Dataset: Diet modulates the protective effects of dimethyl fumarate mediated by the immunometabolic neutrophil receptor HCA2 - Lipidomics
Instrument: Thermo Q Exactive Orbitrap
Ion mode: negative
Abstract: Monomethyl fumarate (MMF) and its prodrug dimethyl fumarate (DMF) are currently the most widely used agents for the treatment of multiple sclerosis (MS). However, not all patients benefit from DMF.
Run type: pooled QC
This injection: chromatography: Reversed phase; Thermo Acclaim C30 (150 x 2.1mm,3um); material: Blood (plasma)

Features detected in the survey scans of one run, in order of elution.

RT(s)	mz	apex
888	1865.2823	2.3e5
888	2690.9836	2.2e5
888	1055.6237	2.1e5
888	1796.3082	2.0e5
888	704.5620	1.9e5
888	1823.3217	1.7e5
888	2001.2517	1.7e5
888	1123.6097	1.6e5
888	1146.6141	1.5e5
888	1932.2721	1.5e5
888	1660.3273	1.4e5
888	1820.3342	1.4e5
888	1755.3305	1.4e5
888	1191.5956	1.3e5
888	1960.2833	1.2e5
888	1867.2845	1.1e5
888	1105.8540	1.1e5
888	842.6295	9.8e4
890	1577.6302	5.8e5
890	874.6664	5.7e5
890	915.6353	5.4e5
890	2295.5694	5.2e5
890	742.5399	5.1e5
890	361.1634	4.8e5
890	1618.8772	4.6e5
890	1007.6655	4.5e5
890	1171.7985	4.5e5
890	2364.5602	4.5e5
890	1713.1048	4.0e5
890	1713.6080	4.0e5
890	1238.2769	3.8e5
890	1204.2827	3.8e5
890	960.7056	3.6e5
890	293.1756	3.5e5
890	1051.6101	3.1e5
890	2483.0080	3.0e5
890	2119.9422	2.7e5
890	1272.2721	2.6e5
890	920.6765	2.6e5
890	1728.3167	2.3e5
890	987.6336	2.3e5
890	650.6102	2.2e5
890	1747.0961	2.1e5
890	2822.9239	2.1e5
890	1888.3246	1.8e5
890	696.6151	1.5e5
890	902.7035	1.1e5
890	1002.6040	1.1e5
890	315.0422	7.6e4
890	971.6549	7.5e4
893	840.6586	6.1e5
893	1003.6060	2.8e5
893	798.5651	2.7e5
893	2147.2672	2.1e5
893	1306.2640	2.0e5
893	1139.5805	1.6e5
893	1781.0937	1.6e5
893	1891.3060	1.4e5
893	802.5636	1.4e5
893	1017.6215	1.3e5
893	1340.7627	1.1e5
893	2214.2376	7.6e4
897	806.6083	5.6e5
897	664.5901	5.2e5
897	618.5838	3.7e5
897	1119.5958	2.4e5
897	1211.6305	2.1e5
897	1199.6185	2.1e5
897	1071.5922	2.1e5
897	1686.8655	1.5e5
897	1207.5697	1.3e5
897	1280.6194	1.1e5
897	874.5973	9.2e4
899	928.6286	3.8e5
899	800.6187	2.4e5
899	992.7137	1.8e5
899	624.5948	1.6e5
899	1402.5785	1.6e5
899	774.5468	1.6e5
899	864.6129	1.3e5
899	1415.5907	1.1e5
899	1189.5884	9.8e4
899	840.6150	7.6e4
899	1647.3001	7.5e4
903	638.5741	5.1e5
903	1644.3372	3.7e5
903	902.6119	3.5e5
903	1712.3255	3.4e5
903	592.5683	3.3e5
903	1279.8268	2.7e5
903	774.6023	2.6e5
903	1780.3094	2.2e5
903	996.6158	2.1e5
903	970.5997	2.0e5
903	886.6569	1.9e5
903	1848.2956	1.7e5
903	1916.2857	1.5e5
903	1984.2738	1.4e5
903	1038.5861	1.2e5
903	2052.2613	1.1e5
903	1715.2920	8.4e4
903	1174.5601	6.3e4
903	803.5663	6.0e4
905	821.6331	2.7e5
905	1618.3229	2.6e5
905	822.5662	2.4e5
905	769.6244	2.3e5
905	1686.3102	2.3e5
905	1025.5937	2.1e5
905	889.6213	2.0e5
905	1822.2824	1.9e5
905	1754.2958	1.9e5
905	1185.6154	1.7e5
905	977.5921	1.7e5
905	1049.6425	1.7e5
905	913.6690	1.7e5
905	863.6872	1.7e5
905	1093.5815	1.6e5
905	981.6543	1.5e5
905	1117.6299	1.4e5
905	681.6194	1.3e5
905	1568.2582	1.2e5
905	1045.5771	1.1e5
905	1256.5747	1.0e5
905	2095.2278	7.1e4
905	1783.2845	5.5e4
905	1233.5668	5.0e4
908	830.6749	6.1e5
908	916.5684	5.2e5
908	1239.5853	5.1e5
908	876.6814	3.7e5
908	984.5558	3.5e5
908	1307.5726	3.4e5
908	1375.5602	2.8e5
908	883.6936	2.2e5
908	1052.5430	2.1e5
908	957.6077	1.9e5
908	1120.5316	1.7e5
908	1443.5490	1.6e5
908	1161.5700	1.5e5
908	1890.2726	1.5e5
908	1253.6030	1.4e5
908	680.6206	1.2e5
908	1188.5175	1.2e5
908	1321.5908	1.1e5
908	2027.2524	1.0e5
908	944.6685	1.0e5
908	1958.2588	9.9e4
908	1029.6049	8.5e4
908	1365.5306	8.3e4
908	1457.5646	7.1e4
908	1097.5931	6.8e4
908	2163.2263	6.3e4
908	1165.5796	5.8e4
908	1256.5027	5.5e4
908	726.6271	5.3e4
908	1298.5470	5.3e4
908	1460.5374	4.8e4
908	1242.5455	4.5e4
908	1324.4888	4.1e4
911	1102.8525	4.8e5
911	680.5770	2.6e5
911	929.6320	1.9e5
911	1641.3373	1.7e5
911	1709.3184	1.7e5
911	1064.6035	1.4e5
911	1777.3059	1.3e5
911	1845.2986	1.1e5
911	1229.5554	1.1e5
911	1511.5357	1.0e5
911	1736.3424	8.3e4
911	1667.3520	8.3e4
911	1389.5769	6.8e4
911	1579.5223	6.3e4
914	990.6502	6.3e5
914	898.7015	4.4e5
914	868.6903	3.2e5
914	936.6751	3.1e5
914	972.5719	2.2e5
914	707.5963	2.2e5
914	1058.6374	2.2e5
914	912.6338	2.0e5
914	936.6150	1.8e5
914	970.5744	1.3e5
914	1004.6641	1.3e5
914	980.6220	1.3e5
914	1126.6243	1.1e5
914	804.5774	1.1e5
914	896.6817	8.6e4
914	1913.2827	8.5e4
914	1048.6074	8.5e4
914	976.5853	7.9e4
914	855.5944	7.9e4
914	932.7060	6.7e4
914	826.5624	6.7e4
914	1269.5712	4.7e4
914	1393.5522	3.9e4
915	772.5897	2.1e5
915	1239.8330	2.0e5
915	1193.8270	1.2e5
